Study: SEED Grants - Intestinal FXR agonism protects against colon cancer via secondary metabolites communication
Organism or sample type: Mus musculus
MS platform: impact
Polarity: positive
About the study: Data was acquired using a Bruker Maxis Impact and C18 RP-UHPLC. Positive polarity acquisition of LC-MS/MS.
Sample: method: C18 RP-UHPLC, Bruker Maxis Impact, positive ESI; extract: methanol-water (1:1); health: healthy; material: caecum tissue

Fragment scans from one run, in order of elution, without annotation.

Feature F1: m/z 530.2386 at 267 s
110.0713; 71
128.0562; 43
131.0838; 45
133.0711; 39
133.1032; 57
137.0480; 64
159.0935; 55
170.0396; 36
172.0751; 57
182.0911; 54
183.1014; 404
184.0848; 97
184.1073; 95
195.0996; 44
197.1173; 896
198.1214; 171
199.1239; 52
201.1273; 42
210.1392; 36
211.1346; 103
215.1026; 49
221.1226; 57
224.1033; 74
225.1137; 999
226.1163; 213
240.0952; 36
240.1229; 106
315.1319; 42
386.2330; 45
456.2790; 43
486.2912; 38
512.3292; 46
512.3680; 49
527.2963; 48
528.3353; 88
528.3755; 62

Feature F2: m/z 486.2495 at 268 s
182.0948; 24
183.1024; 39
196.1119; 224
197.1188; 999
198.1214; 338

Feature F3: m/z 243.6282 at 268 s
163.0625; 33
166.0758; 43
169.0875; 33
181.0882; 54
182.0956; 178
183.1022; 999
184.1062; 163
196.1108; 54
197.1178; 374
198.1221; 67

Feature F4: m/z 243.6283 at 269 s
80.0573; 22
81.0708; 24
91.0472; 26
107.0458; 22
120.0811; 48
123.0448; 52
130.0585; 22
133.0628; 70
135.0649; 36
146.0584; 29
152.0706; 20
153.0685; 33
162.0539; 45
163.0623; 40
165.0699; 53
166.0751; 74
167.0873; 39
169.0885; 70
170.0995; 24
180.0801; 40
181.0849; 28
182.0972; 296
183.0728; 22
183.1021; 999
184.1051; 164
188.0739; 24
196.1102; 103
197.1201; 433
198.1214; 60
202.2201; 28
208.1040; 25
228.2345; 22

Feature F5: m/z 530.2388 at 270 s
182.0949; 30
183.1021; 299
184.0856; 105
197.1187; 30
211.1309; 30
224.1079; 87
225.1126; 999
226.1161; 164
227.1218; 22
241.1119; 26
241.1462; 62

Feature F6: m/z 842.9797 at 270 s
110.0697; 138
120.0786; 164
129.1031; 581
136.0748; 343
143.1174; 258
147.1127; 143
171.1137; 472
186.1233; 162
197.1215; 211
201.1243; 301
226.1196; 142
229.1171; 318
244.0945; 292
284.1984; 180
300.1546; 395
329.1823; 195
345.2139; 999
357.1764; 516
358.1781; 170
373.1891; 156
381.2177; 181
399.2267; 159
413.2340; 245
416.2459; 382
442.2672; 222
468.2443; 174
470.2607; 868
471.2629; 151
494.2932; 158
503.2781; 292
555.3470; 291
583.3473; 351
608.3179; 170
616.3677; 211
696.4326; 155
729.4420; 165

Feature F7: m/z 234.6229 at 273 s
81.0702; 64
89.0370; 38
91.0474; 37
99.0679; 35
102.0477; 37
104.0537; 45
116.0487; 163
118.0634; 35
127.0443; 37
131.0878; 33
134.0650; 50
142.0653; 33
144.0439; 121
152.0603; 35
159.0331; 34
160.0793; 35
164.0754; 48
166.0761; 127
167.0752; 54
172.0408; 147
173.0419; 36
180.0462; 33
181.0882; 135
182.0971; 124
183.1018; 999
184.0746; 41
184.1043; 140
187.0609; 33
196.1087; 77
197.1190; 795
198.1228; 181
199.0941; 48
200.1024; 183
207.1136; 41
221.0840; 34
224.1102; 42

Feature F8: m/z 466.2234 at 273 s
85.0851; 25
91.0562; 27
113.0535; 23
131.0862; 39
135.1168; 25
144.0675; 24
151.1096; 28
157.0998; 33
159.1077; 24
175.1170; 49
182.0968; 60
183.1024; 408
184.1063; 52
185.1336; 34
196.1109; 100
197.1186; 999
198.1203; 142
199.0974; 67
211.1317; 26
212.1536; 52
219.1398; 28
237.1130; 26
253.1932; 30
254.1538; 26
255.2075; 35
263.1640; 22
287.2003; 26
309.1507; 30
339.0927; 25
353.2460; 24
353.2902; 29
369.1889; 27
409.7719; 25
429.2606; 26
463.2712; 31
464.2945; 63

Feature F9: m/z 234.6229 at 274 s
81.0707; 23
91.0495; 39
92.0541; 28
99.0645; 38
116.0474; 46
131.0712; 27
134.0630; 39
140.0568; 21
144.0467; 77
145.0510; 29
146.0621; 32
147.0464; 34
153.0699; 21
154.0706; 36
155.0837; 52
165.0686; 27
166.0746; 76
167.0715; 25
168.0756; 40
169.0894; 36
170.0805; 29
171.1015; 21
172.0395; 177
180.0803; 40
181.0873; 193
182.0950; 242
183.1023; 999
184.1055; 145
196.1108; 74
197.1174; 681
198.1215; 107
199.0970; 21
200.0712; 27
200.1065; 140

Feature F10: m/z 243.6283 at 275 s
91.0479; 65
92.0543; 50
99.0629; 92
116.0503; 68
134.0595; 29
144.0443; 125
145.0493; 23
146.0611; 24
155.0828; 45
162.0544; 20
163.0608; 33
166.0750; 30
169.0885; 35
170.0765; 22
172.0389; 204
173.0423; 31
181.0868; 90
182.0953; 235
183.1023; 999
184.1061; 164
195.1037; 20
196.1108; 123
197.1181; 859
198.1219; 170
200.1047; 80

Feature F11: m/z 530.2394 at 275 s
143.0642; 38
147.1148; 64
149.1301; 36
159.0918; 37
160.1231; 45
175.1165; 41
178.1315; 34
182.0938; 60
183.1047; 264
184.0857; 215
184.1079; 96
185.1103; 52
191.1439; 45
196.1029; 38
197.1185; 854
198.1216; 116
199.0971; 82
211.1389; 67
221.1613; 43
224.1056; 139
225.1125; 999
226.1157; 134
231.1785; 34
240.1277; 49
241.1098; 45
242.1070; 36
245.1307; 39
252.1810; 34
324.1456; 39
367.3079; 35
483.2572; 41
510.2812; 62
512.3280; 42
513.3420; 38
519.2618; 36
527.2943; 67

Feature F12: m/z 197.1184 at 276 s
90.9035; 19
107.0532; 20
125.0710; 19
130.0699; 24
140.0700; 16
141.0660; 16
152.0603; 25
153.0684; 70
154.0753; 238
155.0835; 666
156.0875; 77
156.8949; 14
157.0789; 14
165.0734; 28
166.0771; 148
167.0293; 20
167.0826; 85
168.0923; 54
169.0692; 15
170.0655; 19
180.0817; 60
181.0863; 324
182.0951; 503
183.0973; 130
194.1012; 15
194.9927; 23
195.1038; 99
197.1190; 999

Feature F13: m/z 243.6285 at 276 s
91.0478; 54
99.0646; 31
116.0492; 55
134.0595; 21
144.0447; 58
145.0481; 26
146.0592; 30
155.0836; 39
159.0639; 20
163.0598; 30
164.0698; 21
166.0753; 53
168.0798; 30
169.0877; 50
171.0993; 27
172.0390; 118
173.0428; 30
180.0815; 21
181.0861; 56
182.0951; 149
183.1025; 999
184.1056; 122
196.1114; 82
197.1182; 674
198.1220; 130
200.1050; 70

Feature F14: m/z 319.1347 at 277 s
83.0872; 47
95.0760; 56
104.9835; 49
107.0916; 47
112.0518; 47
122.0074; 41
151.0727; 55
159.0963; 52
159.1193; 43
170.0611; 45
181.0904; 46
182.0519; 40
183.1021; 124
185.1272; 62
189.0658; 49
196.1111; 92
197.0489; 40
197.1185; 999
198.1256; 65
199.0721; 52
200.0950; 43
209.0805; 39
211.0834; 50
211.1337; 707
212.1368; 97
217.1069; 45
225.1367; 64
230.1537; 208
233.0926; 56
241.1329; 47
248.1132; 47
255.1088; 43
257.1220; 83
262.9866; 47
282.1691; 40
310.1487; 41

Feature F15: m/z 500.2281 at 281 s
183.1039; 22
196.1140; 26
197.1178; 374
198.1210; 66
210.0903; 22
210.1278; 43
211.0973; 281
211.1335; 999
212.1025; 36
212.1368; 202

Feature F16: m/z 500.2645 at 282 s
196.1110; 32
197.1180; 405
198.1216; 68
210.1273; 66
211.1338; 999
212.1371; 210
485.2412; 26
500.2644; 321

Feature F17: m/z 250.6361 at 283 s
98.0558; 24
163.0611; 27
182.0950; 43
183.1033; 29
196.1112; 100
197.1179; 999
198.1221; 154
211.1332; 105
212.1388; 32
214.1178; 20

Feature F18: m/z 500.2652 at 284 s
196.1119; 60
197.1182; 442
198.1219; 64
210.1277; 94
211.0980; 54
211.1339; 999
212.1374; 169
500.2650; 212

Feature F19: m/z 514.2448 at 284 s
182.0954; 41
183.1029; 356
184.0880; 87
184.1019; 73
197.1192; 22
211.1335; 56
224.1067; 84
225.1131; 999
226.1157; 164

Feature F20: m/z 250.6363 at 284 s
163.0636; 24
182.0968; 42
183.1023; 30
196.1110; 177
197.1181; 999
198.1223; 129
211.1340; 90
212.1378; 38

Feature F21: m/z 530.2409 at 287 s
121.1040; 76
130.0878; 63
143.0845; 78
159.1145; 93
164.0728; 74
173.1323; 68
182.1008; 58
183.1014; 194
184.0867; 135
184.1056; 162
190.0431; 65
196.1150; 122
197.1187; 495
198.1203; 71
199.1263; 63
201.1621; 93
211.0941; 156
211.1333; 287
212.1413; 91
224.1089; 60
225.1143; 999
226.1176; 94
227.1032; 62
229.0933; 74
240.1129; 90
241.1078; 726
242.1132; 108
243.1182; 66
252.1064; 107
257.0993; 60
268.1584; 79
272.1280; 225
293.2090; 80
355.2652; 73
381.3123; 79
513.3363; 88

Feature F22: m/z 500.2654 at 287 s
196.1130; 29
197.1195; 141
198.1227; 23
210.1289; 42
211.0988; 136
211.1350; 999
212.1384; 163
500.2674; 52

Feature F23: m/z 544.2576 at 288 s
110.0715; 25
133.1040; 29
170.0935; 24
182.0975; 21
183.1037; 293
184.1061; 49
197.1193; 46
209.1211; 172
210.1264; 102
211.0984; 23
211.1336; 234
212.1374; 67
237.1138; 29
241.1024; 26
254.1191; 97
255.1250; 999
256.1283; 147
257.1392; 25
309.2581; 22
355.2737; 37
471.2247; 23
483.2615; 23
498.2510; 77
541.3288; 23

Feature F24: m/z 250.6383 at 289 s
98.0562; 283
99.0613; 46
106.0718; 171
116.0519; 21
144.0444; 26
163.0642; 34
166.0771; 58
167.0833; 28
172.0405; 90
182.0966; 47
183.1048; 38
195.1031; 23
196.1123; 115
197.1198; 999
198.1235; 189
210.1294; 29
211.1353; 293
212.1416; 62
214.1221; 68

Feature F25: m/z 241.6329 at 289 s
98.0566; 214
99.0652; 44
105.0345; 22
106.0631; 24
131.0691; 31
137.1253; 24
144.0449; 33
153.0642; 30
155.0805; 23
163.0813; 23
164.0617; 34
165.0732; 50
166.0754; 40
172.0385; 91
172.0795; 22
181.0882; 30
182.1010; 21
183.0088; 21
183.1068; 119
187.0958; 24
188.0349; 46
195.1252; 23
196.1120; 196
197.1189; 999
198.1224; 76
202.0884; 30
209.0501; 30
209.0876; 23
211.1341; 108
212.1071; 40
212.1438; 87
213.1574; 41
214.1201; 44
215.1293; 28
230.0778; 22
230.1466; 22

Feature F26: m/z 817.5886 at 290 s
159.1171; 53
161.1337; 27
173.1332; 22
193.1223; 25
207.1406; 21
273.1868; 21
313.2162; 25
319.2432; 30
337.2542; 97
338.2616; 26
343.2641; 27
355.2654; 999
356.2694; 205
357.2723; 27
373.2765; 450
374.2807; 111

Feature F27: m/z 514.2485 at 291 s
159.1173; 22
182.0981; 21
183.1040; 312
184.0886; 43
184.1060; 36
197.1298; 21
224.1084; 90
225.1149; 999
226.1182; 171
435.2914; 22
453.3007; 24

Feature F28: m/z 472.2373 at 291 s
109.0643; 30
119.0850; 22
159.1169; 57
161.1351; 32
173.1308; 39
182.0981; 90
183.1035; 999
184.1069; 162
199.0988; 201
201.1647; 31

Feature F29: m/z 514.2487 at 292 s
183.1039; 224
184.0875; 110
224.1080; 85
225.1146; 999
226.1177; 126

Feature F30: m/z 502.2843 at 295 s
196.1136; 116
197.1194; 999
198.1230; 140
210.1286; 60
211.0992; 117
211.1356; 817
212.1391; 131
487.2614; 34
502.2835; 622

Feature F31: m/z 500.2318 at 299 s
173.1333; 22
183.1035; 78
184.0876; 53
196.1125; 35
197.1194; 459
198.1219; 50
210.0925; 87
210.1287; 63
211.0988; 834
211.1352; 999
212.1025; 125
212.1388; 214
498.2536; 24

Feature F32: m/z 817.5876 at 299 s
159.1181; 63
161.1332; 33
173.1329; 23
207.1409; 21
319.2412; 35
337.2556; 135
338.2581; 33
343.2619; 20
355.2650; 999
356.2680; 269
357.2696; 35
373.2754; 657
374.2787; 172
375.2848; 23
391.2849; 162
392.2881; 51

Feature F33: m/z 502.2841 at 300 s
196.1124; 91
197.1194; 563
198.1222; 92
210.1285; 45
211.1351; 999
212.1384; 213
213.1417; 22
487.2574; 23
500.2697; 47
502.2834; 272

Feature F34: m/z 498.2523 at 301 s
196.1128; 26
197.1195; 217
198.1225; 23
210.1288; 44
211.1349; 999
212.1387; 125

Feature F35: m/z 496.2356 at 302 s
196.1130; 67
197.1189; 264
210.1291; 245
211.1349; 999
212.1387; 32

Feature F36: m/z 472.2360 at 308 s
146.0601; 93
164.0714; 103
171.1042; 59
183.1028; 32
198.0916; 72
199.0982; 999
200.1024; 130
274.1446; 269
275.1482; 44
357.2806; 43

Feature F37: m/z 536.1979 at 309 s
182.0971; 66
183.1032; 999
184.1069; 134
263.0603; 334
264.0639; 48

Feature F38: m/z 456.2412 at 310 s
182.0974; 103
183.1032; 999
184.1050; 142
187.1485; 26
335.1901; 27
353.1981; 29

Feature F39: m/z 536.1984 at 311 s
93.0696; 32
129.0699; 23
166.0823; 24
182.0967; 95
183.1028; 999
184.1085; 114
235.1400; 36
253.1605; 28
263.0595; 338
264.0652; 34
335.1904; 20
480.3046; 22
481.2996; 28
482.3112; 29
498.3249; 99
499.3285; 32
516.3314; 218
517.3350; 90
518.3314; 38
534.3439; 175

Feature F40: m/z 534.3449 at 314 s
164.0708; 34
182.0820; 22
195.1401; 22
206.1192; 24
224.1292; 33
353.2489; 22
480.3131; 35
481.3072; 26
498.3229; 300
499.3250; 88
500.3301; 26
516.3331; 999
517.3365; 312
518.3412; 54
534.3447; 287
